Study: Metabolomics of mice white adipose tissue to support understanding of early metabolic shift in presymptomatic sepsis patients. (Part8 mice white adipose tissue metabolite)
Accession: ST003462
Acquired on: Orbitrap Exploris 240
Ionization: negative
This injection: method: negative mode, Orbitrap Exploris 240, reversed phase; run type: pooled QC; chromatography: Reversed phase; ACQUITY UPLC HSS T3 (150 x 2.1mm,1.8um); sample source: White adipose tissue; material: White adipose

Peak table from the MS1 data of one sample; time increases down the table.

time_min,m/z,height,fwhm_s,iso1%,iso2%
10.68,312.837,3.5e4,6,-,-
10.68,384.874,3.5e4,39,-,-
10.68,114.949,3.4e4,9,-,-
10.68,538.801,3.3e4,58,-,-
10.68,464.879,3.3e4,7,-,-
10.68,679.706,3.3e4,14,-,-
10.69,100.953,3.4e4,26,-,-
10.70,102.934,8.3e4,7,-,-
10.70,199.887,5.0e4,57,-,-
10.70,276.896,4.2e4,12,-,-
10.71,617.768,3.4e4,5,-,-
10.72,175.962,5.6e4,9,-,-
10.73,513.311,1.1e5,5,32,-
10.73,678.796,3.3e4,17,-,-
10.73,402.851,3.2e4,7,-,-
10.74,766.695,4.6e4,12,-,-
10.75,538.826,4.3e4,43,-,-
10.75,203.074,3.3e4,19,-,-
10.77,556.720,3.4e4,5,-,-
10.77,330.899,3.3e4,17,-,-
10.78,342.854,5.4e4,46,-,-
10.78,165.844,4.9e4,71,-,-
10.78,474.193,4.2e4,13,-,-
10.78,860.678,4.0e4,20,-,-
10.78,147.942,3.8e4,8,-,-
10.79,102.934,7.8e4,4,-,-
10.79,257.919,5.0e4,59,-,-
10.79,464.164,3.3e4,7,-,-
10.79,248.922,3.3e4,7,-,-
10.79,330.827,3.2e4,21,-,-
10.80,223.901,1.0e5,11,-,-
10.80,672.780,4.7e4,147,-,-
10.80,407.879,3.3e4,19,-,-
10.81,616.769,3.8e4,14,-,-
10.81,333.865,3.4e4,9,-,-
10.81,319.890,3.3e4,32,-,-
10.82,321.211,8.4e4,5,-,-
10.82,793.690,4.4e4,22,-,-
10.82,318.872,3.9e4,8,-,-
10.82,517.779,3.8e4,27,-,-
10.82,404.954,3.2e4,11,-,-
10.82,748.724,3.2e4,7,-,-
10.83,390.873,4.6e4,74,-,-
10.83,594.839,3.4e4,10,-,-
10.84,223.901,1.1e5,3,-,-
10.84,175.962,5.6e4,17,-,-
10.84,285.853,3.9e4,37,-,-
10.85,557.337,8.9e4,5,-,-
10.85,102.934,8.0e4,12,-,-
10.85,328.891,3.2e4,13,-,-
10.86,216.870,3.5e4,37,-,-
10.86,221.842,3.4e4,22,-,-
10.88,507.876,3.4e4,41,-,-
10.88,437.813,3.1e4,4,-,-
10.89,365.884,3.3e4,13,-,-
10.89,314.848,3.2e4,10,-,-
10.90,290.890,4.0e4,6,-,-
10.90,522.776,3.3e4,33,-,-
10.91,157.863,3.8e4,26,-,-
10.91,324.908,3.4e4,4,-,-
10.91,477.778,3.2e4,8,-,-
10.92,468.816,4.1e4,49,-,-
10.93,541.824,3.6e4,36,-,-
10.93,118.993,3.6e4,6,-,-
10.93,89.941,3.5e4,13,-,-
10.93,519.778,3.2e4,6,-,-
10.94,133.907,1.9e5,178,-,-
10.94,127.942,5.5e4,50,-,-
10.94,171.947,5.0e4,10,-,-
10.94,165.894,4.7e4,7,-,-
10.94,284.878,3.9e4,11,-,-
10.95,266.896,4.1e4,56,-,-
10.95,450.842,3.9e4,32,-,-
10.95,184.890,3.7e4,7,-,-
10.95,133.904,3.5e4,20,-,-
10.95,306.908,3.3e4,4,-,-
10.95,402.851,3.2e4,5,-,-
10.96,601.363,6.1e4,4,-,-
10.96,320.834,4.2e4,10,-,-
10.96,187.873,3.7e4,8,-,-
10.96,579.812,3.4e4,13,-,-
10.97,411.881,6.1e4,107,-,-
10.97,756.741,4.2e4,32,-,-
10.98,260.917,5.1e4,88,-,-
10.98,654.806,4.8e4,144,-,-
10.98,181.907,3.8e4,13,-,-
10.98,673.742,3.8e4,7,-,-
10.98,132.923,3.7e4,55,-,-
10.98,126.905,3.5e4,11,-,-
10.98,357.922,3.5e4,50,-,-
11.01,118.993,4.6e4,72,-,-
11.01,214.880,4.5e4,19,-,-
11.01,617.768,3.9e4,23,-,-
11.02,312.837,6.5e4,9,-,-
11.02,86.947,3.5e4,6,-,-
11.02,464.164,3.3e4,12,-,-
11.03,206.855,4.5e4,64,-,-
11.03,598.854,4.5e4,86,-,-
11.03,221.843,3.6e4,15,-,-
11.03,535.807,3.2e4,11,-,-
11.04,223.901,1.2e5,13,-,-
11.04,104.929,4.4e4,15,-,-
11.04,306.908,3.3e4,5,-,-
11.05,102.933,7.1e4,5,-,-
11.05,271.228,3.7e4,3,-,-
11.05,343.893,3.6e4,11,-,-
11.05,191.946,3.6e4,7,-,-
11.05,251.915,3.2e4,3,-,-
11.07,318.798,4.2e4,85,-,-
11.07,248.922,3.5e4,13,-,-
11.07,89.941,3.5e4,9,-,-
11.08,566.347,9.9e4,5,39,-
11.08,394.818,4.0e4,18,-,-
11.08,463.890,3.5e4,11,-,-
11.11,223.901,1.8e5,9,-,-
11.11,200.859,1.3e5,3,-,-
11.11,219.951,1.0e5,32,-,-
11.11,241.914,7.6e4,6,-,-
11.11,384.874,4.9e4,49,-,-
11.11,142.929,4.6e4,20,-,-
11.11,171.947,3.8e4,13,-,-
11.11,146.884,3.5e4,30,-,-
11.12,171.879,5.3e4,71,-,-
11.12,297.925,4.3e4,130,-,-
11.12,223.951,4.0e4,44,-,-
11.12,305.870,3.4e4,14,-,-
11.13,451.808,3.2e4,28,-,-
11.14,466.796,3.3e4,16,-,-
11.14,187.097,3.3e4,13,-,-
11.15,324.835,5.6e4,72,-,-
11.15,519.778,4.7e4,30,-,-
11.15,860.678,4.3e4,9,-,-
11.15,184.890,3.9e4,34,-,-
11.15,407.879,3.5e4,8,-,-
11.15,271.874,3.4e4,23,-,-
11.15,204.897,3.2e4,7,-,-
11.16,175.942,4.7e4,39,-,-
11.17,333.864,3.7e4,22,-,-
11.17,522.777,3.2e4,9,-,-
11.18,174.951,3.3e4,30,-,-
11.18,417.850,3.3e4,12,-,-
11.19,468.816,4.8e4,54,-,-
11.19,624.707,4.1e4,30,-,-
11.19,452.923,3.9e4,7,-,-
11.19,530.792,3.9e4,21,-,-
11.19,673.742,3.7e4,26,-,-
11.19,790.696,3.6e4,37,-,-
11.20,793.691,4.1e4,57,-,-
11.20,394.818,3.5e4,14,-,-
11.20,204.974,3.5e4,15,-,-
11.22,481.793,3.9e4,7,-,-
11.22,161.885,3.1e4,7,-,-
11.23,212.921,5.6e4,25,-,-
11.23,474.192,4.9e4,75,-,-
11.23,320.834,3.4e4,33,-,-
11.24,557.813,3.4e4,9,-,-
11.24,130.984,3.3e4,13,-,-
11.24,100.905,3.2e4,3,-,-
11.25,102.934,9.4e4,14,-,-
11.25,778.710,3.6e4,34,-,-
11.26,539.826,4.3e4,38,-,-
11.26,437.814,3.3e4,11,-,-
11.27,241.914,5.5e4,18,-,-
11.27,141.936,4.7e4,14,-,-
11.27,271.874,4.6e4,7,-,-
11.27,201.867,4.4e4,6,-,-
11.27,124.891,3.9e4,29,-,-
11.27,131.944,3.3e4,7,-,-
11.27,173.876,3.2e4,7,-,-
11.27,259.872,3.2e4,6,-,-
11.28,223.901,1.3e5,7,-,-
11.28,204.018,5.5e4,176,-,-
11.28,748.723,3.9e4,9,-,-
11.28,344.864,3.6e4,9,-,-
11.28,262.858,3.5e4,10,-,-
11.29,219.951,1.1e5,13,-,-
11.29,231.871,4.2e4,97,-,-
11.29,191.946,3.8e4,16,-,-
11.29,117.000,3.5e4,7,-,-
11.29,164.895,3.3e4,7,-,-
11.29,744.784,3.3e4,6,-,-
11.29,244.884,3.2e4,9,-,-
11.29,507.876,3.2e4,13,-,-
11.30,380.922,4.7e4,164,-,-
11.30,690.750,3.7e4,35,-,-
11.30,608.736,3.6e4,17,-,-
11.31,517.779,4.3e4,35,-,-
11.31,324.908,3.5e4,14,-,-
11.31,463.891,3.4e4,29,-,-
11.31,314.848,3.2e4,29,-,-
11.31,214.926,3.2e4,10,-,-
11.32,186.934,3.3e4,27,-,-
11.34,224.909,5.1e4,47,-,-
11.34,325.907,4.6e4,60,-,-
11.35,162.933,3.3e4,18,-,-
11.35,347.841,3.3e4,9,-,-
11.36,102.934,7.5e4,3,-,-
11.36,156.895,4.0e4,32,-,-
11.37,426.829,4.3e4,119,-,-
11.38,333.864,3.8e4,9,-,-
